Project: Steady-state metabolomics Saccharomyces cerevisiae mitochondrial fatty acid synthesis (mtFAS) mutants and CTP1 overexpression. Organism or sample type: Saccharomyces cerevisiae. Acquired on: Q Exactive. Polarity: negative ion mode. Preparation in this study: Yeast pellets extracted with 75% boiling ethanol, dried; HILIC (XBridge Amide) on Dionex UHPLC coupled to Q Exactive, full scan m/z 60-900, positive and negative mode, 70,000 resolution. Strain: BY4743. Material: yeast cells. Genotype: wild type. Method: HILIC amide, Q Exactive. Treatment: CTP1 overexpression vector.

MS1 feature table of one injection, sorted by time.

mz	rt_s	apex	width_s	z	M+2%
116.929	330	1.1e7	33	-	-
293.052	330	6.8e6	3	-	-
134.051	330	6.7e6	2	-	-
478.294	330	1.9e7	8	1	4
243.062	330	1.4e7	4	1	-
528.286	330	1.2e7	5	1	-
553.334	330	7.9e6	5	-	-
536.319	330	6.2e6	5	-	-
309.025	330	4.7e6	3	1	-
238.085	331	3.6e6	3	-	-
141.021	331	3.5e6	3	-	-
146.036	331	1.4e7	4	1	-
122.036	331	1.3e7	4	-	-
120.021	331	7.6e6	1	-	-
143.036	331	7.0e6	3	-	-
147.031	331	6.5e6	3	-	-
170.047	331	5.9e6	4	-	-
106.045	331	5.3e6	1	-	-
117.021	331	5.0e6	2	-	-
108.021	331	4.9e6	1	-	-
146.055	331	3.7e6	4	-	-
121.028	331	3.2e6	1	-	-
99.020	331	3.2e6	1	-	-
132.021	331	3.2e6	3	-	-
116.026	331	1.5e7	4	1	-
133.052	331	1.4e7	2	-	-
89.015	331	9.8e6	4	-	-
173.047	331	8.0e6	4	-	-
142.041	331	5.8e6	4	-	-
205.073	331	4.2e6	2	-	-
131.045	331	3.3e6	5	-	-
186.079	332	1.4e7	4	-	-
225.089	332	1.2e7	4	-	-
198.079	332	1.1e7	4	-	-
184.063	332	9.6e6	4	-	-
211.074	332	7.5e6	3	-	-
210.078	332	7.5e6	4	1	-
158.047	332	7.1e6	4	-	-
159.031	332	5.6e6	2	-	-
214.073	332	5.6e6	4	1	-
188.058	332	5.0e6	4	-	-
239.105	332	4.2e6	4	-	-
174.079	332	3.9e6	4	-	-
158.036	332	3.9e6	4	-	-
188.094	332	3.7e6	4	-	-
227.105	332	3.5e6	3	-	-
185.047	332	3.3e6	4	-	-
237.089	332	7.0e6	4	-	-
252.100	332	5.9e6	3	1	10
264.100	332	3.6e6	4	-	-
181.052	332	3.3e6	4	-	-
134.895	332	1.4e7	1	-	-
234.956	332	9.6e6	1	-	-
279.039	332	8.8e6	2	-	-
82.041	332	3.5e6	2	-	-
82.030	333	3.6e6	2	-	-
90.010	333	2.5e7	1	-	-
172.063	333	2.3e7	4	1	-
133.052	333	1.5e7	4	-	-
213.089	333	1.5e7	4	-	-
155.037	333	1.0e7	3	-	-
196.063	333	8.9e6	4	1	-
149.047	333	8.2e6	4	-	-
182.047	333	7.7e6	3	1	8
119.025	333	7.3e6	4	-	-
106.045	333	6.4e6	1	-	-
169.052	333	6.4e6	4	-	-
223.074	333	5.1e6	4	-	-
187.074	333	3.8e6	4	-	-
212.058	333	3.4e6	3	-	-
478.294	334	1.9e7	9	-	-
82.030	334	4.2e6	2	-	-
293.051	335	7.7e6	3	1	-
136.028	336	6.5e6	4	-	-
528.286	336	1.2e7	5	1	31
234.956	336	7.1e6	3	-	-
309.025	336	5.1e6	4	1	10
479.297	336	4.9e6	5	-	-
82.030	337	5.4e6	1	-	-
90.010	337	2.0e7	1	-	-
133.052	337	1.6e7	2	1	-
116.026	337	1.4e7	1	-	-
89.015	337	1.0e7	1	-	-
107.025	337	8.8e6	2	-	-
155.037	337	7.1e6	1	-	-
159.031	337	5.9e6	2	-	-
143.036	337	5.4e6	2	-	-
170.047	337	5.1e6	2	-	-
81.046	337	3.2e6	1	-	-
146.036	337	1.4e7	1	-	-
120.021	337	7.3e6	1	-	-
106.045	337	6.6e6	3	-	-
147.031	337	6.2e6	2	-	-
117.021	337	5.6e6	1	-	-
108.021	337	4.8e6	2	-	-
104.026	337	4.3e6	2	-	-
99.020	337	3.8e6	1	-	-
121.028	337	3.4e6	1	-	-
309.025	338	4.9e6	1	-	-
279.039	338	4.3e6	1	-	-
134.895	338	3.3e6	1	-	-
211.074	338	5.3e6	1	-	-
252.100	338	5.2e6	1	-	-
90.010	339	1.6e7	1	-	-
133.052	339	1.6e7	2	-	-
146.036	339	1.3e7	1	1	-
89.015	339	1.0e7	1	-	-
120.021	339	6.5e6	1	-	-
158.047	339	6.3e6	1	-	-
82.030	339	5.5e6	1	-	-
147.031	339	5.4e6	1	-	-
121.028	339	3.2e6	1	-	-
309.026	339	4.0e6	2	-	-
538.315	340	6.6e6	4	-	-
279.039	340	3.4e6	2	-	-
234.956	340	7.8e6	2	-	-
279.039	341	4.1e6	2	-	-
85.004	342	4.6e6	6	-	-
172.063	343	1.5e7	4	1	-
90.010	343	1.5e7	1	-	-
186.079	343	1.3e7	4	1	-
122.036	343	1.3e7	1	-	-
213.089	343	9.9e6	4	1	-
225.089	343	9.4e6	4	-	-
184.063	343	8.0e6	4	-	-
173.047	343	7.4e6	3	-	-
82.030	343	7.3e6	3	-	-
96.057	343	6.9e6	4	-	-
161.047	343	6.2e6	4	-	-
143.036	343	5.9e6	2	-	-
120.021	343	5.9e6	1	-	-
147.031	343	5.1e6	3	-	-
182.047	343	4.9e6	3	-	-
159.031	343	4.7e6	2	-	-
170.047	343	4.5e6	1	-	-
117.021	343	4.4e6	1	-	-
108.021	343	4.3e6	1	-	-
223.074	343	3.8e6	4	-	-
174.079	343	3.7e6	6	-	-
159.068	343	2.1e7	4	1	-
134.036	343	1.8e7	2	-	-
133.052	343	1.7e7	2	1	-
105.046	343	1.6e7	2	1	-
116.026	343	1.4e7	1	-	-
147.068	343	1.4e7	2	-	-
163.063	343	1.3e7	4	1	4
146.036	343	1.2e7	1	-	-
89.015	343	1.0e7	2	-	-
136.052	343	9.9e6	2	-	-
107.025	343	9.3e6	2	-	-
155.037	343	7.2e6	2	-	-
149.047	343	6.7e6	2	-	-
142.041	343	6.7e6	2	-	-
119.025	343	6.3e6	2	-	-
106.045	343	6.1e6	1	-	-
95.025	343	6.1e6	1	-	-
115.030	343	6.0e6	2	-	-
82.041	343	5.7e6	3	-	-
205.073	343	5.3e6	2	-	-
121.041	343	5.1e6	1	-	-
110.036	343	5.0e6	2	-	-
164.047	343	3.9e6	3	-	-
104.026	343	3.6e6	1	-	-
81.046	343	3.4e6	3	-	-
181.052	343	3.4e6	4	-	-
99.020	343	3.2e6	2	-	-
134.895	344	1.6e7	1	-	-
234.956	344	7.8e6	1	-	-
136.892	344	4.7e6	1	-	-
133.052	344	1.3e7	3	-	-
82.041	344	4.8e6	3	-	-
85.004	345	6.1e6	19	-	-
82.041	347	6.4e6	1	-	-
134.895	348	1.3e7	2	-	-
254.116	348	3.7e6	7	-	-
136.892	348	3.7e6	1	-	-
124.052	348	1.5e7	3	1	-
107.025	348	9.3e6	3	-	-
82.030	348	7.8e6	2	-	-
452.279	348	7.8e6	8	-	-
82.041	348	5.3e6	2	-	-
81.046	348	4.1e6	4	-	-
108.057	348	3.8e6	15	-	-
95.025	348	7.1e6	3	-	-
105.046	349	1.7e7	7	1	-
123.057	349	8.9e6	11	1	13
108.021	349	3.7e6	3	-	-
121.052	350	2.4e7	1	1	-
159.068	350	2.1e7	6	-	-
107.045	350	1.9e7	3	1	-
134.036	350	1.8e7	6	1	-
148.052	350	1.6e7	6	-	-
144.057	350	1.6e7	6	1	19
90.010	350	1.5e7	4	-	-
163.063	350	1.5e7	3	-	-
116.026	350	1.4e7	2	-	-
198.078	350	1.3e7	4	1	-
136.052	350	1.1e7	6	-	-
122.036	350	1.1e7	3	1	-
150.067	350	1.1e7	6	1	-
